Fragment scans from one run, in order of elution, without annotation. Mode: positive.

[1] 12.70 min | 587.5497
| m/z | rel. int. |
|---|---|
| 587.5480 | 999 |
| 226.9535 | 363 |
| 583.8851 | 129 |
| 323.9458 | 127 |
| 437.0024 | 127 |
| 406.4025 | 122 |
| 437.1894 | 116 |
| 295.0198 | 114 |
| 148.0370 | 112 |
| 299.2690 | 112 |
| 158.9660 | 108 |
| 162.9964 | 107 |
| 175.0354 | 107 |
| 382.7984 | 107 |

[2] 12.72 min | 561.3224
| m/z | rel. int. |
|---|---|
| 561.3220 | 999 |
| 559.5171 | 675 |
| 559.3820 | 622 |
| 515.3193 | 203 |
| 183.0591 | 145 |
| 176.0642 | 131 |
| 296.3272 | 129 |
| 321.1110 | 127 |
| 310.3156 | 125 |
| 517.3212 | 121 |
| 158.9752 | 111 |
| 559.4581 | 107 |
| 226.9513 | 105 |
| 210.0610 | 103 |

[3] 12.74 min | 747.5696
| m/z | rel. int. |
|---|---|
| 747.5716 | 999 |
| 745.5534 | 473 |
| 226.9579 | 179 |
| 635.4414 | 155 |
| 658.2197 | 141 |
| 537.3916 | 139 |
| 403.0731 | 135 |
| 131.0312 | 131 |
| 740.5359 | 124 |
| 227.9592 | 117 |
| 279.0591 | 113 |
| 413.1530 | 113 |
| 477.3190 | 111 |
| 537.4428 | 102 |

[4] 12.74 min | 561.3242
| m/z | rel. int. |
|---|---|
| 559.3763 | 999 |
| 559.5178 | 686 |
| 561.3187 | 555 |
| 282.2795 | 235 |
| 515.3207 | 204 |
| 162.9982 | 178 |
| 158.9651 | 161 |
| 220.9663 | 133 |
| 135.0021 | 126 |
| 162.0503 | 126 |
| 399.3183 | 126 |
| 516.3169 | 123 |
| 519.3206 | 121 |
| 536.3557 | 116 |

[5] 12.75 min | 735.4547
| m/z | rel. int. |
|---|---|
| 735.4481 | 999 |
| 362.9372 | 178 |
| 733.4652 | 142 |
| 537.4045 | 126 |
| 400.0973 | 122 |
| 106.9546 | 120 |
| 532.3165 | 118 |
| 87.0400 | 114 |
| 227.9502 | 109 |
| 607.4167 | 109 |
| 216.9254 | 107 |
| 618.8316 | 107 |
| 117.0958 | 103 |
| 282.8911 | 103 |

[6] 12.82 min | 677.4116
| m/z | rel. int. |
|---|---|
| 677.4080 | 999 |
| 538.3964 | 379 |
| 537.3935 | 271 |
| 539.4015 | 265 |
| 538.4471 | 134 |
| 163.0018 | 126 |
| 675.4978 | 118 |
| 622.6100 | 112 |
| 450.9978 | 110 |
| 342.2656 | 106 |
| 545.4955 | 106 |
| 163.0323 | 104 |
| 539.4994 | 104 |
| 540.3909 | 100 |

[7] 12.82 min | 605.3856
| m/z | rel. int. |
|---|---|
| 537.3917 | 999 |
| 603.4120 | 468 |
| 538.3944 | 332 |
| 605.3846 | 218 |
| 434.3851 | 159 |
| 174.0535 | 121 |
| 573.3948 | 121 |
| 106.0281 | 114 |
| 602.5657 | 112 |
| 303.1545 | 110 |
| 532.5543 | 108 |
| 281.0538 | 106 |
| 585.5352 | 106 |
| 602.8682 | 102 |

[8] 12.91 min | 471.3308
| m/z | rel. int. |
|---|---|
| 471.3299 | 999 |
| 135.0058 | 154 |
| 403.3589 | 126 |
| 469.3302 | 117 |
| 127.8700 | 115 |
| 155.0281 | 98 |
| 80.9507 | 96 |
| 425.3254 | 95 |
| 300.2812 | 91 |
| 132.9916 | 89 |
| 469.3748 | 89 |
| 176.0690 | 85 |
| 324.8933 | 85 |
| 371.2424 | 74 |

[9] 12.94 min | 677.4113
| m/z | rel. int. |
|---|---|
| 607.3920 | 999 |
| 495.2672 | 907 |
| 551.3294 | 897 |
| 677.4083 | 482 |
| 608.3929 | 471 |
| 663.4557 | 401 |
| 664.4554 | 373 |
| 552.3354 | 153 |
| 270.9802 | 149 |
| 551.3887 | 146 |
| 233.9090 | 101 |
| 496.2697 | 97 |
| 607.7051 | 93 |
| 176.0630 | 89 |

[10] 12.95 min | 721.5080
| m/z | rel. int. |
|---|---|
| 685.4346 | 999 |
| 607.3891 | 202 |
| 663.4634 | 106 |
| 226.9531 | 94 |
| 686.4359 | 86 |
| 200.1217 | 74 |
| 608.4027 | 74 |
| 176.0733 | 63 |
| 429.0355 | 62 |
| 176.1445 | 61 |
| 241.0772 | 59 |
| 552.3972 | 59 |
| 686.5524 | 59 |
| 228.9490 | 56 |

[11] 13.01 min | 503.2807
| m/z | rel. int. |
|---|---|
| 503.2831 | 999 |
| 457.2714 | 218 |
| 501.3354 | 192 |
| 427.1669 | 144 |
| 252.8749 | 141 |
| 123.1196 | 139 |
| 176.0635 | 137 |
| 177.0475 | 134 |
| 106.8788 | 125 |
| 399.3670 | 125 |
| 212.0951 | 123 |
| 371.1876 | 123 |
| 230.9832 | 116 |
| 483.2754 | 111 |

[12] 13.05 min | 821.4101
| m/z | rel. int. |
|---|---|
| 685.4326 | 999 |
| 686.4353 | 559 |
| 687.4402 | 170 |
| 156.1397 | 147 |
| 419.3067 | 93 |
| 115.0785 | 86 |
| 320.8738 | 85 |
| 686.3113 | 80 |
| 158.0977 | 79 |
| 162.1116 | 74 |
| 538.3850 | 69 |
| 685.8427 | 68 |
| 155.1194 | 66 |
| 419.3922 | 65 |

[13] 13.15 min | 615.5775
| m/z | rel. int. |
|---|---|
| 615.5745 | 999 |
| 216.9261 | 241 |
| 265.8177 | 229 |
| 234.9124 | 212 |
| 309.0274 | 209 |
| 613.4300 | 197 |
| 274.8780 | 182 |
| 612.3621 | 179 |
| 208.9167 | 176 |
| 226.9514 | 176 |
| 613.3564 | 170 |
| 242.9227 | 167 |
| 344.9725 | 167 |
| 380.0682 | 165 |

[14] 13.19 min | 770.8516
| m/z | rel. int. |
|---|---|
| 226.9512 | 999 |
| 362.9249 | 318 |
| 158.9655 | 279 |
| 430.9101 | 241 |
| 579.5434 | 124 |
| 90.9754 | 79 |
| 110.0734 | 78 |
| 200.9515 | 77 |
| 111.8723 | 73 |
| 195.0041 | 73 |
| 273.1240 | 73 |
| 431.9129 | 73 |
| 524.8268 | 70 |
| 303.9704 | 69 |

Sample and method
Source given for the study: Homo sapiens
Acquired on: maXis
Preparation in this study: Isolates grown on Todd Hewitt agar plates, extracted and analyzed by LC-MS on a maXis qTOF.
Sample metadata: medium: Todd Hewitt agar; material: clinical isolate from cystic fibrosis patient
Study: CF Strains Todd Hewitt Agar
Tags: Cystic fibrosis, bacterial isolates
